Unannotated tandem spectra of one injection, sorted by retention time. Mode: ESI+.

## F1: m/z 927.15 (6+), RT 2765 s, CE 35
762.22	12
853.91	19
858.45	24
859.28	12
882.50	19
900.17	43
900.98	25
903.89	100
904.75	34
911.19	12
963.93	14
968.58	17
992.18	14
1001.46	12
1110.67	16
1129.51	64
1130.23	33
1138.29	20
1144.18	18
1157.67	12
1181.95	15
1201.17	21

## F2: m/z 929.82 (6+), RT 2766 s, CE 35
758.64	86
770.10	29
854.24	38
858.57	77
882.30	44
903.87	70
907.21	100
911.20	42
943.51	34
960.98	78
964.26	29
968.47	38
998.97	61
1111.00	30
1133.28	50
1133.99	54
1138.43	52
1144.44	78
1161.99	50
1183.62	35
1200.89	60
1205.39	94

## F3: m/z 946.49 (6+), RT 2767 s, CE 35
379.90	56
828.10	54
911.57	72
913.04	66
916.23	100
918.77	63
925.01	70
928.00	93
932.72	57
967.24	66
1001.20	66
1002.07	88
1054.55	54
1072.58	87
1102.84	67
1132.89	73
1144.18	54
1153.68	78
1176.57	63
1192.73	62
1204.39	57
1297.05	89

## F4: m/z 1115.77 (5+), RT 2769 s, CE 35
932.60	14
958.83	13
964.31	14
1043.73	13
1045.80	14
1056.57	20
1099.34	41
1100.22	48
1102.86	24
1103.69	100
1175.29	17
1184.29	19
1200.40	23
1201.33	13
1228.74	15
1229.41	27
1257.44	23
1266.68	12
1286.10	17
1343.46	17
1344.21	14
1446.62	16

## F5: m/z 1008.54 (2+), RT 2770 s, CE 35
601.54	11
758.55	27
780.02	10
827.76	10
836.85	100
845.58	25
894.09	11
932.69	60
942.04	10
942.87	16
951.13	68
951.89	27
971.66	47
991.04	39
1045.71	66
1046.87	11
1084.69	29
1171.90	12
1201.87	55
1240.76	14
1315.09	21
1428.03	10

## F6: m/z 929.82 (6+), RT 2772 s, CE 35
758.65	84
854.09	35
858.52	45
882.24	62
896.53	34
903.65	39
906.94	100
911.31	49
960.77	29
972.81	33
999.04	59
1094.46	28
1110.56	31
1133.67	50
1138.30	52
1144.03	36
1161.66	41
1179.08	36
1183.66	31
1200.76	42
1205.43	63
1296.67	28

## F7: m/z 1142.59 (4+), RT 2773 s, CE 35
758.57	27
836.57	27
845.44	32
932.57	53
951.39	58
959.01	57
1045.64	62
1046.66	24
1110.88	28
1126.78	47
1175.58	41
1201.73	100
1213.17	38
1258.57	26
1326.02	34
1338.21	25
1429.63	33
1436.98	28
1437.71	100
1438.64	66
1540.02	24
1695.09	26

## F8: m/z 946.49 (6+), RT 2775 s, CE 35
758.58	41
780.27	23
858.47	41
906.81	52
921.53	30
927.16	44
928.31	32
929.48	100
967.09	58
980.90	100
990.98	28
1041.28	23
1102.40	59
1106.29	87
1109.71	85
1114.06	32
1138.42	23
1144.55	34
1161.73	41
1177.09	23
1182.16	66
1192.64	38

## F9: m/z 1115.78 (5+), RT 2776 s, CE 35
932.48	18
959.11	11
964.19	15
1045.64	13
1056.47	15
1099.54	47
1100.28	35
1102.88	11
1103.51	100
1175.55	17
1184.05	11
1196.35	14
1201.03	12
1201.94	19
1210.04	15
1213.25	22
1224.78	12
1229.37	33
1256.58	13
1257.59	19
1285.93	12
1343.66	24

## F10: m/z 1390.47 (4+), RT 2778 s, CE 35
932.60	38
951.46	52
1045.73	36
1201.91	72
1316.19	57
1334.68	36
1343.51	39
1344.21	46
1437.29	29
1437.95	70
1438.70	42
1475.39	31
1480.38	30
1481.14	100
1506.37	45
1523.67	42
1556.35	39
1561.67	84
1594.18	30
1594.96	99
1633.34	73
1670.29	32

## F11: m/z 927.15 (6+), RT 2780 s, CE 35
758.68	14
762.16	13
858.64	25
882.46	28
900.23	31
900.95	23
904.01	100
968.34	16
972.77	19
990.89	15
1000.72	18
1033.93	20
1090.71	14
1110.65	12
1129.55	40
1130.33	28
1138.59	25
1144.48	16
1157.66	12
1182.08	12
1196.96	13
1200.99	25

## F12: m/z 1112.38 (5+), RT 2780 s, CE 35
836.85	28
932.66	27
951.43	38
953.28	30
958.89	39
959.53	46
1045.69	37
1049.64	26
1053.32	67
1171.07	24
1171.78	57
1196.29	59
1201.64	46
1220.82	48
1225.20	100
1253.52	39
1259.15	23
1281.85	49
1334.68	32
1343.69	59
1437.64	36
1438.60	38

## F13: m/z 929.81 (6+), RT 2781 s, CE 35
758.52	83
854.23	29
858.59	46
882.48	33
896.67	25
900.15	25
903.66	74
907.19	54
911.22	35
943.58	26
960.88	56
999.24	37
1037.35	25
1038.04	25
1111.17	25
1133.25	28
1133.87	29
1138.76	50
1144.53	55
1161.96	48
1200.84	38
1205.43	100

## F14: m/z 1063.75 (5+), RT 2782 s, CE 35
758.59	40
932.64	76
947.27	45
951.51	50
953.46	54
954.28	36
958.72	69
959.62	36
1000.63	37
1032.10	57
1045.80	100
1046.66	46
1048.48	44
1157.89	70
1201.37	42
1202.03	54
1202.96	36
1259.06	44
1376.92	43
1377.89	41
1429.65	77
1437.77	54

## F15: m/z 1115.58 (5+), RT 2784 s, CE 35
932.68	12
943.10	11
964.91	12
1043.61	14
1045.77	13
1054.09	12
1056.45	21
1096.42	13
1099.21	37
1100.11	57
1103.50	100
1175.85	14
1200.73	19
1210.05	11
1213.22	20
1225.23	19
1228.93	27
1229.56	21
1257.46	21
1286.07	18
1343.89	16
1446.15	14

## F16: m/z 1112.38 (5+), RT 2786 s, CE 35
932.65	29
951.39	31
952.73	23
958.88	41
959.61	29
1045.72	35
1053.26	53
1171.63	64
1192.41	21
1196.26	52
1201.68	69
1202.74	26
1220.60	38
1225.27	100
1251.53	22
1253.51	57
1258.69	24
1282.18	44
1332.22	22
1343.61	43
1437.69	47
1438.63	34

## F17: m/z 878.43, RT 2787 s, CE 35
480.35	6
551.32	11
579.38	6
650.56	7
651.46	7
664.59	11
666.39	6
692.48	9
749.52	6
761.38	13
762.48	6
763.51	8
764.78	8
765.52	53
779.56	14
832.83	9
833.62	16
843.57	15
850.56	61
859.42	6
860.55	81
861.53	100

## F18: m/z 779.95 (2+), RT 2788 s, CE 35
480.30	15
514.41	36
551.23	16
601.69	40
627.44	20
658.22	31
664.46	19
666.35	24
751.47	24
758.45	37
761.47	46
762.48	100
763.48	24
765.35	12
771.08	13
771.80	12
845.67	23
932.61	68
933.69	25
1045.78	54
1046.87	26
1201.85	13

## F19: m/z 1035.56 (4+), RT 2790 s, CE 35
758.61	30
836.87	43
932.67	40
951.46	46
952.73	34
953.54	52
958.86	64
959.57	69
1020.50	26
1022.53	29
1023.22	28
1110.74	33
1115.88	25
1116.61	24
1201.68	100
1202.70	53
1248.76	26
1249.79	25
1258.56	24
1265.73	41
1437.81	61
1438.71	43

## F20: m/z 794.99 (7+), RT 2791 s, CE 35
379.97	42
714.64	49
758.49	62
771.30	56
774.97	57
780.09	95
780.73	48
849.62	44
854.18	60
858.57	80
878.36	63
882.03	65
900.17	57
902.15	95
903.90	100
911.04	58
926.44	71
957.65	43
961.15	40
968.40	56
972.91	56
1138.61	44

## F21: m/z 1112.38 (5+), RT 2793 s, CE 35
932.65	36
951.45	42
958.87	47
959.57	41
1045.69	39
1053.07	43
1053.76	47
1171.65	56
1196.07	27
1196.69	64
1201.81	100
1220.84	49
1224.96	90
1225.58	61
1253.23	52
1253.84	26
1258.67	26
1282.04	77
1334.68	33
1343.73	55
1437.67	56
1438.66	47

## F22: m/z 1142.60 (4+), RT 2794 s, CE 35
758.65	24
836.81	22
845.73	17
932.60	36
951.13	20
951.74	20
953.36	23
959.02	40
1035.77	17
1045.78	49
1126.96	27
1130.05	18
1169.62	23
1175.36	17
1201.65	59
1202.67	18
1213.38	27
1251.34	33
1259.35	36
1429.22	27
1437.42	61
1438.33	100

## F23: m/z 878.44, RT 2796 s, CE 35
480.45	7
551.37	13
579.50	7
650.43	6
664.63	9
666.38	6
692.62	9
748.51	7
749.59	6
761.47	15
763.55	9
764.73	9
765.52	58
779.54	15
833.53	20
835.66	6
843.52	18
849.90	6
850.54	64
859.82	13
860.53	82
861.50	100

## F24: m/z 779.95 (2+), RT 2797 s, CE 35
480.41	12
514.43	33
551.35	17
601.36	29
627.47	19
658.23	29
664.44	21
666.47	20
714.67	15
744.49	13
751.50	24
758.41	35
761.48	52
762.45	100
763.57	23
771.27	19
845.58	17
932.57	69
933.64	19
1045.64	51
1046.72	15
1201.88	12

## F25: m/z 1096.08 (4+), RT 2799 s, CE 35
758.68	30
836.74	36
932.61	44
951.32	33
958.96	67
1045.79	42
1083.61	35
1201.95	56
1202.97	32
1241.63	39
1251.27	30
1258.57	40
1259.48	26
1296.28	100
1338.00	26
1353.78	26
1393.01	41
1393.65	37
1429.15	32
1437.77	90
1438.53	55
1508.97	29

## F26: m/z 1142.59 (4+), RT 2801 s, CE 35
758.52	25
836.84	31
839.16	20
845.53	22
932.65	37
951.43	37
953.45	23
958.79	23
1045.75	41
1075.53	23
1169.47	22
1201.62	71
1202.78	23
1212.92	29
1251.40	22
1258.60	22
1259.35	20
1332.16	22
1337.89	25
1429.78	29
1437.62	100
1438.63	58

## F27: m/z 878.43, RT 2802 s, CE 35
551.39	11
650.51	7
651.51	6
664.54	7
666.39	7
692.49	11
747.43	7
749.47	6
761.59	10
763.52	11
764.66	7
765.46	54
779.55	12
832.48	6
833.49	16
842.65	6
843.52	16
849.94	11
850.56	53
859.83	15
860.57	78
861.57	100

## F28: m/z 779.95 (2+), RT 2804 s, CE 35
480.22	19
514.44	41
551.34	23
601.45	37
627.55	27
648.70	13
658.06	30
664.45	25
666.50	32
714.63	17
744.51	17
751.53	32
758.47	40
761.55	64
762.53	100
763.50	26
771.20	22
845.48	19
932.62	88
933.70	28
1045.76	54
1046.78	20

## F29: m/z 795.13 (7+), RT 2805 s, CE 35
560.97	26
714.55	29
753.33	52
758.64	67
762.46	39
769.49	24
771.74	31
774.95	53
779.91	100
845.70	37
849.96	34
858.50	40
878.26	68
882.10	41
900.34	29
902.21	27
903.86	60
926.41	46
943.91	53
968.41	62
972.87	47
1129.53	27

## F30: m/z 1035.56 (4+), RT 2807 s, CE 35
758.58	24
836.58	23
932.56	36
951.48	50
953.39	46
959.05	89
1009.07	23
1021.02	25
1022.69	32
1093.68	23
1111.09	28
1116.57	32
1201.83	100
1247.78	22
1248.76	23
1249.89	23
1251.31	25
1258.71	21
1265.90	31
1429.19	24
1437.68	49
1438.46	31

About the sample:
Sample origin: Homo sapiens
Acquired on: Thermo LTQ XL
Run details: treatment: exercise on treadmill; material: sweat; method: gel loaded with 2ug_Protein; fraction: gel slice H; chromatography: Reversed phase; Easy-Spray PepMap 50µm x 150µm, 100Å, 2µm
Project: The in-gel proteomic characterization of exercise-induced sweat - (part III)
